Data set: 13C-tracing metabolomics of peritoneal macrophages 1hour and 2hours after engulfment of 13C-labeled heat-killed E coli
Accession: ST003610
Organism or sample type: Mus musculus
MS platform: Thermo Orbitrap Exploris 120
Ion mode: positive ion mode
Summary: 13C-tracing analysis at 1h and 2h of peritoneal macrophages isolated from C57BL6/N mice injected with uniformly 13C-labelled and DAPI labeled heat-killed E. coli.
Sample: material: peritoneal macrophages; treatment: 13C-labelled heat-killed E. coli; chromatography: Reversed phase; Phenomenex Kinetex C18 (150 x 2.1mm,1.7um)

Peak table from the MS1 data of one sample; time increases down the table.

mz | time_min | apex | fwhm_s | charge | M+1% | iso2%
840.590 | 3.24 | 1.1e5 | 8 | 1 | 57 | -
235.167 | 3.24 | 1.1e5 | 3 | - | - | -
670.612 | 3.24 | 8.8e4 | 7 | 1 | 50 | -
221.151 | 3.24 | 8.3e4 | 4 | - | - | -
181.108 | 3.24 | 7.8e4 | 4 | - | - | -
243.133 | 3.24 | 7.3e4 | 3 | - | - | -
86.953 | 3.24 | 6.7e4 | 6 | - | - | -
820.621 | 3.24 | 6.7e4 | 8 | 1 | 58 | -
860.615 | 3.24 | 6.0e4 | 7 | - | - | -
207.160 | 3.24 | 5.6e4 | 4 | - | - | -
832.664 | 3.24 | 5.5e4 | 7 | - | - | -
857.587 | 3.24 | 5.3e4 | 7 | 1 | 82 | -
742.537 | 3.24 | 4.8e4 | 12 | - | - | -
237.182 | 3.24 | 4.8e4 | 9 | - | - | -
92.062 | 3.24 | 4.7e4 | 8 | - | - | -
171.160 | 3.24 | 4.3e4 | 9 | - | - | -
125.107 | 3.24 | 1.7e5 | 2 | - | - | -
142.098 | 3.24 | 1.5e5 | 2 | - | - | -
742.573 | 3.24 | 1.2e5 | 7 | 1 | 43 | -
471.366 | 3.24 | 1.1e5 | 2 | - | - | -
96.068 | 3.24 | 1.0e5 | 4 | - | - | -
216.125 | 3.24 | 5.8e4 | 5 | - | - | -
147.067 | 3.24 | 5.7e4 | 5 | - | - | -
444.384 | 3.24 | 5.6e4 | 6 | - | - | -
182.140 | 3.24 | 5.1e4 | 14 | - | - | -
183.124 | 3.24 | 5.0e4 | 5 | - | - | -
110.522 | 3.24 | 4.7e4 | 25 | - | - | -
84.056 | 3.24 | 4.6e4 | 3 | - | - | -
740.557 | 3.25 | 7.9e4 | 6 | 1 | 48 | -
466.410 | 3.25 | 6.6e4 | 2 | - | - | -
807.069 | 3.25 | 4.4e4 | 14 | - | - | -
752.559 | 3.25 | 6.7e5 | 22 | 1 | 48 | 13
557.413 | 3.25 | 2.4e5 | 2 | 2 | 46 | -
427.339 | 3.25 | 1.0e5 | 2 | - | - | -
817.592 | 3.25 | 7.4e4 | 7 | - | - | -
87.177 | 3.25 | 6.0e4 | 34 | - | - | -
559.891 | 3.26 | 1.9e5 | 2 | 2 | 59 | -
107.061 | 3.26 | 1.6e5 | 4 | - | - | -
82.053 | 3.26 | 1.5e5 | 65 | - | - | -
819.609 | 3.26 | 1.4e5 | 6 | - | - | -
